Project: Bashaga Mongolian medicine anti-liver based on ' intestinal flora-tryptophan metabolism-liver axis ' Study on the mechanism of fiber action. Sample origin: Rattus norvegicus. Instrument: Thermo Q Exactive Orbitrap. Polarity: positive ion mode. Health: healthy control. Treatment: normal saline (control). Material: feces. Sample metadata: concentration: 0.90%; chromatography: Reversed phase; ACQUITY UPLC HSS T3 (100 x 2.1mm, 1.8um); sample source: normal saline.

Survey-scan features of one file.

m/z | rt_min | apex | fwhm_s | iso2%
119.0859 | 5.31 | 5.2e5 | 9 | -
203.1432 | 5.31 | 5.2e5 | 9 | -
201.1640 | 5.31 | 4.9e5 | 9 | -
233.1537 | 5.31 | 4.9e5 | 9 | -
875.4757 | 5.31 | 4.6e5 | 6 | -
121.1015 | 5.31 | 4.1e5 | 9 | -
257.2264 | 5.31 | 4.1e5 | 15 | -
187.1483 | 5.31 | 4.0e5 | 9 | -
593.3334 | 5.31 | 3.6e5 | 11 | -
437.3414 | 5.31 | 3.5e5 | 11 | -
159.1170 | 5.31 | 3.5e5 | 9 | -
145.1013 | 5.31 | 3.2e5 | 9 | -
193.1226 | 5.31 | 3.0e5 | 11 | -
169.1224 | 5.31 | 3.0e5 | 9 | -
255.1340 | 5.31 | 2.9e5 | 9 | -
107.0860 | 5.31 | 2.9e5 | 11 | -
487.3041 | 5.31 | 2.9e5 | 11 | -
151.0355 | 5.31 | 2.8e5 | 13 | -
319.1902 | 5.31 | 2.7e5 | 13 | -
291.2319 | 5.31 | 2.7e5 | 9 | -
137.0599 | 5.31 | 2.6e5 | 13 | -
163.1119 | 5.31 | 2.6e5 | 9 | -
501.3205 | 5.31 | 2.6e5 | 13 | -
545.3454 | 5.31 | 2.5e5 | 15 | -
205.1589 | 5.31 | 2.4e5 | 11 | -
529.3508 | 5.31 | 2.3e5 | 26 | -
533.3456 | 5.31 | 2.3e5 | 26 | -
209.0598 | 5.31 | 2.2e5 | 9 | -
217.1952 | 5.31 | 2.1e5 | 11 | -
464.3582 | 5.31 | 2.1e5 | 6 | -
499.3408 | 5.31 | 2.1e5 | 15 | -
517.3509 | 5.31 | 2.0e5 | 13 | -
369.2627 | 5.31 | 1.9e5 | 22 | -
229.1588 | 5.31 | 1.9e5 | 6 | -
189.1276 | 5.31 | 1.9e5 | 17 | -
131.0858 | 5.31 | 1.9e5 | 13 | -
531.3298 | 5.31 | 1.8e5 | 13 | -
236.1729 | 5.31 | 1.7e5 | 28 | -
207.1747 | 5.31 | 1.7e5 | 15 | -
208.0395 | 5.31 | 1.7e5 | 9 | -
185.0235 | 5.31 | 1.7e5 | 11 | -
177.1276 | 5.31 | 1.7e5 | 9 | -
258.2795 | 5.31 | 1.6e5 | 13 | -
183.9889 | 5.31 | 1.6e5 | 70 | -
456.3552 | 5.31 | 1.5e5 | 28 | -
273.2213 | 5.31 | 1.5e5 | 6 | -
431.2782 | 5.31 | 1.3e5 | 22 | -
273.1850 | 5.31 | 1.3e5 | 6 | -
447.3468 | 5.31 | 1.2e5 | 6 | -
513.3562 | 5.31 | 1.2e5 | 20 | -
287.2008 | 5.31 | 1.2e5 | 22 | -
617.3309 | 5.34 | 1.4e6 | 11 | -
158.1541 | 5.34 | 1.1e6 | 9 | -
125.9866 | 5.34 | 4.7e5 | 35 | -
399.3263 | 5.34 | 3.9e5 | 15 | -
223.1694 | 5.34 | 3.5e5 | 11 | -
584.3275 | 5.34 | 2.8e5 | 9 | -
309.2423 | 5.34 | 1.7e5 | 11 | -
208.0606 | 5.34 | 1.6e5 | 22 | -
220.1545 | 5.34 | 1.6e5 | 13 | -
159.9694 | 5.34 | 1.3e5 | 120 | -
411.2725 | 5.34 | 1.1e5 | 20 | -
251.1642 | 5.34 | 9.5e4 | 17 | -
407.3272 | 5.38 | 4.2e5 | 9 | -
177.1640 | 5.38 | 3.0e5 | 13 | -
311.2216 | 5.38 | 2.5e5 | 13 | -
457.2954 | 5.38 | 1.7e5 | 28 | -
329.2324 | 5.38 | 1.4e5 | 7 | -
387.2895 | 5.38 | 1.3e5 | 13 | -
439.2850 | 5.38 | 9.2e4 | 13 | -
124.0872 | 5.42 | 1.6e6 | 11 | -
651.2835 | 5.42 | 1.5e6 | 7 | 33
225.1487 | 5.42 | 1.1e6 | 7 | -
318.1596 | 5.42 | 6.0e5 | 7 | -
305.1856 | 5.42 | 5.8e5 | 7 | -
455.3160 | 5.42 | 4.9e5 | 11 | -
346.6588 | 5.42 | 4.0e5 | 9 | -
658.3275 | 5.42 | 3.5e5 | 9 | -
635.3120 | 5.42 | 3.5e5 | 7 | -
923.4997 | 5.42 | 2.5e5 | 7 | -
367.2457 | 5.42 | 2.0e5 | 15 | -
130.5336 | 5.45 | 2.4e5 | 46 | -
328.2848 | 5.45 | 2.1e5 | 13 | -
109.5244 | 5.45 | 8.7e4 | 30 | -
154.9960 | 5.45 | 8.3e4 | 13 | -
473.3261 | 5.49 | 5.3e5 | 22 | -
558.3850 | 5.53 | 1.5e6 | 9 | -
330.3003 | 5.53 | 1.3e6 | 9 | -
746.4160 | 5.53 | 3.1e5 | 17 | -
751.3720 | 5.53 | 2.6e5 | 9 | -
563.3401 | 5.53 | 2.5e5 | 11 | -
327.2683 | 5.53 | 2.1e5 | 7 | -
541.3579 | 5.53 | 1.7e5 | 13 | -
663.2835 | 5.53 | 1.6e5 | 13 | -
186.2220 | 5.53 | 1.5e5 | 63 | -
443.2887 | 5.56 | 9.9e5 | 9 | -
470.2759 | 5.56 | 8.1e5 | 13 | -
501.3213 | 5.56 | 3.3e5 | 15 | -
262.1440 | 5.56 | 3.1e5 | 9 | -
309.2060 | 5.56 | 2.6e5 | 13 | -
